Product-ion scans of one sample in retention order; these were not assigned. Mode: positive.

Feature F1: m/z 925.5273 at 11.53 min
(526.2165,999);
(544.2270,657);
(647.2283,552);
(525.2133,550);
(588.2173,476);
(543.2242,465);
(560.2260,438);
(556.1903,406);
(629.2225,319);
(587.2129,257);
(555.1874,217);
(646.2257,200);
(516.2366,111);
(487.1952,108);
(601.2336,99);
(542.2129,78);
(559.2179,72);
(527.1920,67);
(602.2367,65);
(865.5148,62);
(628.2199,62);
(528.1986,57);
(443.2059,55);
(603.2430,48);
(541.2079,48);
(442.1998,46);
(524.1983,46);
(469.1893,45)

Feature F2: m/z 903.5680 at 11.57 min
(591.2605,999);
(625.2659,665);
(903.5760,635);
(531.2394,486);
(565.2439,486);
(535.2712,390);
(609.2704,308);
(503.2452,279);
(538.2587,214);
(559.2338,206);
(537.2507,196);
(885.5523,164);
(515.2443,149);
(607.2549,131);
(521.2628,123);
(549.2507,110);
(624.2634,109);
(485.2350,101);
(592.2650,98);
(593.2691,87);
(547.2327,81);
(581.2788,77);
(532.2451,65);
(564.2730,65);
(608.2630,61);
(533.2438,61);
(475.2132,51);
(493.2582,48)

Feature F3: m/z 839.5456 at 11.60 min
(839.5440,999);
(567.2970,848);
(549.2866,442);
(566.2888,344);
(523.2718,241);
(479.2443,161);
(493.2609,96);
(521.2899,69);
(578.5215,57);
(539.2967,47);
(495.2760,47);
(313.2740,47);
(339.2907,47);
(340.2935,40);
(821.5375,33);
(314.2782,32);
(461.2326,29);
(712.5751,29);
(91.9042,28);
(449.2323,28);
(522.2630,28);
(435.2172,26);
(95.0858,26);
(109.1018,26);
(81.0700,26);
(763.6266,25);
(385.9631,23);
(583.2548,22)

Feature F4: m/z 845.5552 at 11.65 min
(845.5647,999);
(567.2557,648);
(549.2501,557);
(523.2716,430);
(758.5624,346);
(539.2657,277);
(827.5475,188);
(449.2303,162);
(537.2477,119);
(477.2652,119);
(566.2558,112);
(495.2722,92);
(521.2534,85);
(476.2158,66);
(538.2580,65);
(522.2601,48);
(91.9032,45);
(503.2374,44);
(493.2617,44);
(421.2408,43);
(347.2190,41);
(548.2403,41);
(494.2633,40);
(465.2267,39);
(801.5594,36);
(489.2266,35);
(757.5574,34);
(622.0275,29)

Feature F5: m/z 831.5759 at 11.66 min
(763.5701,999);
(553.2814,932);
(831.5804,848);
(744.5443,405);
(552.2727,151);
(494.2673,53);
(421.2365,49);
(465.2283,45);
(728.5468,39);
(772.5414,33);
(549.3355,33);
(479.2447,29);
(582.6182,24);
(424.1809,23);
(81.0703,23);
(113.0597,22);
(330.2141,22);
(432.6775,21);
(319.8828,20);
(329.2086,20);
(494.4787,20)

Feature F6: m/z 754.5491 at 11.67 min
(667.4916,999);
(754.5469,605);
(736.6106,228);
(236.1493,188);
(651.4968,166);
(680.5234,166);
(113.0598,69);
(498.3769,64);
(85.0286,43);
(413.2662,41);
(474.3781,38);
(695.4872,38);
(144.1019,37);
(391.2835,37);
(389.2655,34);
(411.2520,33);
(456.3658,28);
(480.3692,24);
(104.1070,23);
(91.9059,20);
(142.1230,20)

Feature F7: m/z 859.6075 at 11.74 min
(859.6063,999);
(581.3137,596);
(563.3022,396);
(580.3043,343);
(537.2858,239);
(535.3035,79);
(493.2606,75);
(507.2740,68);
(509.2897,50);
(91.9025,39);
(613.5153,28);
(434.0822,24);
(106.0039,23);
(328.2543,22);
(254.0506,22);
(82.9021,22);
(364.9496,21)

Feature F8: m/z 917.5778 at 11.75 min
(551.2663,999);
(503.2438,728);
(639.2803,679);
(579.2612,533);
(917.5684,525);
(552.2734,515);
(885.5530,479);
(565.2465,449);
(607.2560,415);
(547.2314,231);
(521.2593,206);
(465.2297,160);
(606.2474,141);
(479.2455,129);
(480.2513,107);
(520.2473,70);
(799.5535,67);
(537.2522,66);
(91.9056,63);
(477.2686,63);
(501.2257,60);
(491.2047,52);
(493.2636,52);
(403.1758,50);
(580.2666,48);
(563.2428,46);
(224.9779,44);
(495.3745,41)

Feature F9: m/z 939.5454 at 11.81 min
(574.2420,999);
(661.2466,210);
(542.2111,182);
(573.2340,158);
(469.1876,155);
(524.2004,135);
(541.2086,124);
(501.2134,106);
(660.2436,103);
(601.2290,97);
(523.1973,93);
(629.2254,74);
(852.5392,54);
(633.2560,52);
(602.2336,34);
(525.2156,31);
(500.2069,28);
(572.2299,25);
(604.2189,23);
(592.2448,23);
(514.2263,23);
(556.1917,22);
(442.1993,20)

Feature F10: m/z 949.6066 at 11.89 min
(949.6067,999);
(641.2608,765);
(934.5806,541);
(919.5587,340);
(623.2530,255);
(625.2291,225);
(656.2836,172);
(671.3114,142);
(591.2256,140);
(240.1259,139);
(567.2253,98);
(451.1787,86);
(466.2022,84);
(671.2028,78);
(611.1837,75);
(539.2301,72);
(605.2403,63);
(494.1938,60);
(581.2390,60);
(255.1492,53);
(553.2175,49);
(239.1195,44);
(241.1342,42);
(533.2167,38);
(568.2369,37);
(626.2382,35);
(931.6095,34);
(640.2486,34)

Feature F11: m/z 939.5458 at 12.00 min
(602.2329,999);
(601.2303,622);
(629.2250,466);
(526.2167,285);
(525.2139,266);
(556.1911,208);
(513.1769,140);
(574.2432,127);
(514.1795,124);
(555.1885,119);
(543.2248,103);
(880.5308,75);
(469.1880,73);
(528.1957,55);
(661.2479,55);
(587.2088,46);
(470.1906,40);
(628.2174,40);
(527.1929,31);
(586.2060,29);
(660.2425,26);
(501.2135,22)

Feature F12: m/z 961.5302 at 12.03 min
(579.2236,999);
(623.2125,918);
(651.2078,625);
(682.2256,417);
(547.1964,356);
(525.2142,123);
(534.1906,67);
(595.2173,46);
(519.1671,40);
(578.1790,29);
(591.1843,29);
(607.2193,22);
(91.9057,20);
(588.2211,20)

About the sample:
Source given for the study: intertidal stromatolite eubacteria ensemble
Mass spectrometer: Q Exactive
Preparation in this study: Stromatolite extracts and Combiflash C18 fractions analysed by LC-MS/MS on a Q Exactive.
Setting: intertidal pool
Material: stromatolite
Flag: 7
Title: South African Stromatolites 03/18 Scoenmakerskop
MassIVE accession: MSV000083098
